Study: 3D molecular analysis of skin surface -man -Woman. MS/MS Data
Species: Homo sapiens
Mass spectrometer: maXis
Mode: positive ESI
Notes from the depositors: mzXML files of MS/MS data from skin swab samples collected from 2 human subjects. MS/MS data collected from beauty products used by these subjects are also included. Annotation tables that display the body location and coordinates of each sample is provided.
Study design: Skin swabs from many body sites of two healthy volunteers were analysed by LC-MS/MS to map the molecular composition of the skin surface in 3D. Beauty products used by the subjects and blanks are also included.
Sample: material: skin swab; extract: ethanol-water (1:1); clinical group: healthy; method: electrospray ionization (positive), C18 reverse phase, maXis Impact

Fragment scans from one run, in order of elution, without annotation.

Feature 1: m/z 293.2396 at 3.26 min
strong (>30%): 160.133 193.097 259.177 284.787
medium (5-30%): 101.081 102.090 142.119 161.140 167.984 181.067 191.959 210.955 221.235 227.171 238.887 254.873 270.054 273.215 277.174 291.170

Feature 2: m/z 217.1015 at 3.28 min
strong (>30%): 117.948 131.002 141.995 155.983 174.992 195.115 215.051 215.086
medium (5-30%): 82.035 215.153

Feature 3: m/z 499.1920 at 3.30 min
strong (>30%): 499.195
medium (5-30%): 135.004 151.034 151.073 161.944 205.074 207.097 298.138 306.867 316.944 321.113 343.077 345.107 352.100 356.118 367.039 381.127 384.444 394.182 402.962 403.930 410.883 411.060 415.259 421.978 430.202 435.850 437.089 438.005 438.922 439.051 442.282 451.257 482.943 491.942 497.191

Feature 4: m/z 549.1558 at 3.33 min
strong (>30%): 549.159
medium (5-30%): 115.962 133.057 133.982 134.946 168.792 187.900 251.924 288.114 295.861 379.741 387.983 392.934 401.003 413.125 431.772 435.128 448.914 465.054 466.085 479.159 485.795 486.993 488.936 503.918 504.566 508.993 513.488 519.009 526.494 531.006 545.475 547.167
weak (<5%): 510.498 519.480

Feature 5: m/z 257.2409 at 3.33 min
strong (>30%): 100.943 109.097 153.130 163.078 165.929 200.980 201.016 214.004 214.115 218.979 219.032 236.901 237.232 255.121
medium (5-30%): 96.881

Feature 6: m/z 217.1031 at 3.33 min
strong (>30%): 217.106
medium (5-30%): 113.964 168.914 174.986 215.016
weak (<5%): 180.008

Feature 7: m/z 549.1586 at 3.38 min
strong (>30%): 461.944 471.008 549.158
medium (5-30%): 105.071 115.959 202.064 206.093 228.914 236.950 272.095 300.973 329.754 339.122 367.978 383.002 389.745 410.964 425.058 453.827 456.060 456.944 459.014 467.026 478.876 485.900 501.923 509.819 519.512 523.616 526.503 527.001

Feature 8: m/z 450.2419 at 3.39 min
strong (>30%): 144.080 198.050 205.111 322.134 333.178 343.128 360.141 361.131 385.913 412.143 423.152 433.423 439.251 447.730 448.265 450.240
medium (5-30%): 97.938 249.111 258.134 258.966 301.121 402.887 447.039 448.398

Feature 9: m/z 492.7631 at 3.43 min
strong (>30%): 132.102 154.105 155.094 191.964 197.046 243.147 265.119 327.251 356.238 369.204 371.218 451.041 488.254 492.758
medium (5-30%): 151.037 197.110 337.069 352.167 375.248 384.889 402.060 402.978 409.178 431.978 475.997 477.166 491.196 491.235
weak (<5%): 122.965

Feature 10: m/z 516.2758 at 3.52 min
strong (>30%): 150.072 216.041 233.967 254.146 286.085 293.944 296.944 298.176 314.991 321.142 375.692 376.962 382.053 396.989 411.966 417.014 417.079 424.271 429.835 429.881 442.269 455.810 456.214 467.866 484.144 505.305 513.710 513.806 513.906 514.298 514.423

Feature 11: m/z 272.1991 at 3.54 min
strong (>30%): 272.203
medium (5-30%): 117.074 128.064 128.989 131.040 132.056 148.984 158.965 169.950 171.074 211.077 213.126 214.127 215.141 217.113 219.970 220.109 221.034 221.057 229.083 230.936
weak (<5%): 206.857 223.131

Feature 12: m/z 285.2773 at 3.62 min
strong (>30%): 125.097 131.008 150.919 153.128 193.994 224.950 247.252 266.121 283.140 283.770 285.279
medium (5-30%): 193.836 197.049 215.144 218.926 225.109 245.001 249.953 262.304 265.268 266.218 266.257 268.258 283.026 283.163 283.187

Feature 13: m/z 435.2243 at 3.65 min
strong (>30%): 123.922 162.063 181.059 197.927 218.102 239.023 282.120 283.173 292.856 307.167 308.173 336.095 372.055 375.144 394.012 402.288 403.130 417.367 425.169 433.171
medium (5-30%): 349.424

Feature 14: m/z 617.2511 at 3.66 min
strong (>30%): 617.253
medium (5-30%): 201.090 208.851 225.100 247.026 247.158 248.913 287.969 291.829 294.913 327.082 346.132 352.848 358.960 362.911 363.965 376.432 381.201 394.842 446.177 459.961 481.960 495.559 497.493 503.606 515.199 521.965 539.150 545.336 561.870 576.406 579.469 610.288 613.360 614.766
weak (<5%): 274.936

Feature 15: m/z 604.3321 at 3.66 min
strong (>30%): 133.085 208.052 232.083 278.920 281.168 309.159 349.075 393.077 411.125 411.496 431.995 443.106 459.104 466.987 541.592 571.334 601.271 601.857 602.362 604.333
medium (5-30%): 230.948 274.916 281.007 332.158 341.711 394.989 410.137 468.920 497.248 511.794 542.811 559.184 581.794 601.305 602.448 602.796

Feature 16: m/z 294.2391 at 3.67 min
strong (>30%): 145.046 147.125 160.134 161.149 168.922 208.980 235.131
medium (5-30%): 162.989

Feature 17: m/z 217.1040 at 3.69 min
strong (>30%): 217.103
medium (5-30%): 92.124 122.090 129.924 130.979 132.113 135.006 156.976 167.876 173.012 175.081

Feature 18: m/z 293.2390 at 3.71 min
strong (>30%): 160.133
medium (5-30%): 106.057 113.994 124.124 125.117 131.001 161.134 187.109 202.101 231.077 235.058 273.216 276.115 277.028

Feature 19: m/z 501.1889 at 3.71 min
strong (>30%): 169.022 323.192 323.242 368.891 371.115 441.146 442.152
medium (5-30%): 201.914 207.028 211.094 220.268 225.103 227.864 343.198 345.917 410.943 431.209 431.242 437.019 440.040 441.289 441.352 442.197 442.301 443.168 443.864 447.300 464.136 499.253

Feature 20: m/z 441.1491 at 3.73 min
strong (>30%): 441.154
medium (5-30%): 125.097 132.984 191.177 194.079 236.840 265.102 272.108 277.893 278.096 296.888 302.058 302.099 308.267 308.910 342.233 347.028 357.904 367.238 368.268 383.270 399.991 402.207 416.261 416.298 422.125 422.967 425.291 428.136 437.655 437.709 437.998 439.235

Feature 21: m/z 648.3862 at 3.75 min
strong (>30%): 177.122 187.047 277.931 296.076 337.135 353.213 450.100 450.944 469.990 473.166 474.006 479.237 499.145 511.924 529.315 540.157 555.083 557.068 559.772 559.979 566.791 586.908 588.978 603.156 620.721 627.467 642.179 646.159
medium (5-30%): 259.068 316.356 336.901 393.736 587.882 629.817

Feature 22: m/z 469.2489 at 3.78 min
strong (>30%): 186.112 221.125 232.131 254.956 255.147 265.161 297.163 303.710 309.173 311.135 314.966 334.822 335.887 351.212 355.124 372.942 382.262 383.251 395.218 409.127 410.004 410.053 410.436 411.127 412.931 429.134 452.942 462.260 465.527 467.091

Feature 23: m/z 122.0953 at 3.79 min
strong (>30%): 122.097
medium (5-30%): 102.009 106.067

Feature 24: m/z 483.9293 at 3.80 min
strong (>30%): 162.061 176.107 188.107 222.148 227.003 253.123 254.140 254.911 296.909 299.032 300.942 303.124 309.982 345.130 354.109 394.008 422.138 423.062 441.152 461.927 474.939 475.277 481.260 481.918
medium (5-30%): 278.960 422.939

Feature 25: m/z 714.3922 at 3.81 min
strong (>30%): 119.999 158.970 212.783 217.087 354.011 415.126 430.231 461.234 481.956 518.937 532.888 587.073 625.884 654.941 679.263 682.914 703.390 711.398 711.902 711.937 712.450 714.399
medium (5-30%): 313.073 326.136 446.031 507.163 546.787 625.958 649.878 696.303

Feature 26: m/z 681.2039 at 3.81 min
strong (>30%): 123.865 141.064 171.114 191.064 211.155 243.123 322.920 325.849 371.253 372.843 397.167 397.250 398.354 398.926 401.191 422.174 440.128 448.969 456.124 502.182 502.245 507.293 513.858 559.956 567.298 572.553 573.887 576.828 579.665 589.206 599.935 623.138 679.210 679.226 679.270 679.434

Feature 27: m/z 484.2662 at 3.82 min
strong (>30%): 125.057 144.080 146.840 154.990 166.091 177.109 188.102 203.076 221.140 232.141 236.969 247.067 265.164 277.091 283.060 301.909 302.972 303.017 315.203 342.215 356.968 372.900 394.945 403.162 423.914 425.008 449.792 450.877 461.020 476.962 477.792 481.934 482.280 484.265
medium (5-30%): 300.138 423.959

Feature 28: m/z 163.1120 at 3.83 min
strong (>30%): 85.977 119.988 120.884 131.047 143.996 144.991 146.083 150.976 152.083 158.957 161.110

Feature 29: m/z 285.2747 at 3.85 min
strong (>30%): 159.130 166.985 201.177 203.161 264.038 285.276
medium (5-30%): 117.957 223.196 224.246 245.054 265.119 268.151 268.265

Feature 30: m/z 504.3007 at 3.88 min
strong (>30%): 129.960 133.086 134.999 155.104 177.099 192.111 199.128 212.128 221.139 234.930 247.023 254.146 276.138 298.176 317.121 319.176 341.240 350.720 353.218 357.006 375.225 384.351 393.191 413.259 442.176 446.993 463.172 479.151 497.311
medium (5-30%): 442.813

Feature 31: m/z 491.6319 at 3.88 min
strong (>30%): 132.106 133.085 170.974 196.904 199.128 234.098 244.157 333.106 391.051 403.019 432.985 459.279
medium (5-30%): 295.197 335.927 352.052 365.904 388.882 434.983 443.290 489.354

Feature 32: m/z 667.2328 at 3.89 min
strong (>30%): 277.168 406.851 499.016 507.189 600.900 634.717 667.237
medium (5-30%): 148.053 223.080 232.860 324.980 330.293 357.099 369.078 374.216 405.423 441.540 491.183 533.007 538.909 546.220 565.957 607.955

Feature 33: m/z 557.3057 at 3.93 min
strong (>30%): 253.008 255.073 342.682 463.240 496.215 526.832 540.614 541.638 543.497 549.983 550.668 550.983 554.673 555.310 557.311
medium (5-30%): 230.286 276.972 301.156 390.681 451.206 458.562 466.979 471.086 475.099 535.643 536.896 554.206 555.017 555.643

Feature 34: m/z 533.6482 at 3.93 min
strong (>30%): 146.086 177.112 199.119 213.149 221.131 221.147 243.141 265.154 287.176 309.186 349.026 353.188 483.105 497.333 529.310 531.992 532.029
medium (5-30%): 131.070 156.951 213.832 221.139 248.957 258.982 271.003 293.064 315.920 356.013 369.166 424.885 475.993 487.168 512.014 513.614 530.666

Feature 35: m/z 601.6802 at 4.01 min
strong (>30%): 109.024 124.080 133.083 162.990 177.115 210.115 221.139 254.134 262.946 265.156 323.894 331.187 349.175 357.051 364.703 389.106 405.143 408.113 459.253 469.085 503.142 509.236 521.892 536.980 545.104 556.961 564.042 579.364 594.983 599.034 599.666 599.710 599.857 600.003

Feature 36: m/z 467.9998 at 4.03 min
strong (>30%): 112.151 118.936 124.080 155.099 155.184 163.068 166.091 199.128 213.885 221.126 223.746 243.114 254.143 264.167 287.126 288.169 309.139 309.166 323.862 357.017 357.201 367.017 367.944 379.047 393.128 461.264

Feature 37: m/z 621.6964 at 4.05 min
strong (>30%): 112.096 131.011 155.097 173.078 177.112 218.868 221.140 262.856 267.181 307.098 343.778 354.232 377.182 382.854 390.930 397.227 416.149 518.928 529.266 574.341 575.701 579.225 588.776 592.036 594.833 595.960 597.471 604.874 608.683 619.349
medium (5-30%): 288.967 304.974 455.975 488.312 503.294 595.182

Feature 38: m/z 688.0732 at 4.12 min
strong (>30%): 203.064 245.085 272.171 342.068 355.124 361.237 392.083 393.136 406.073 410.932 441.127 442.289 504.884 522.892 522.984 553.921 556.965 589.520 590.840 593.154 600.974 614.026 619.131 627.971 640.148 642.830 648.473 649.335 651.589 667.391 686.419 688.071

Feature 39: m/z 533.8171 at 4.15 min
strong (>30%): 117.096 125.082 131.072 149.086 168.113 177.111 190.112 199.122 200.126 221.141 232.127 243.151 265.165 320.183 324.869 361.192 362.104 371.223 395.115 417.928 419.246 427.939 457.055 459.223 459.309 489.152 496.690 520.516

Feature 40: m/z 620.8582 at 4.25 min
strong (>30%): 102.064 135.004 144.077 146.098 155.109 173.956 222.139 243.155 265.160 276.161 294.856 320.689 321.163 323.869 324.202 342.204 357.186 397.242 403.246 425.210 441.273 458.017 460.922 462.265 499.991 541.592 601.018 603.117 610.072 614.095 616.368 620.862
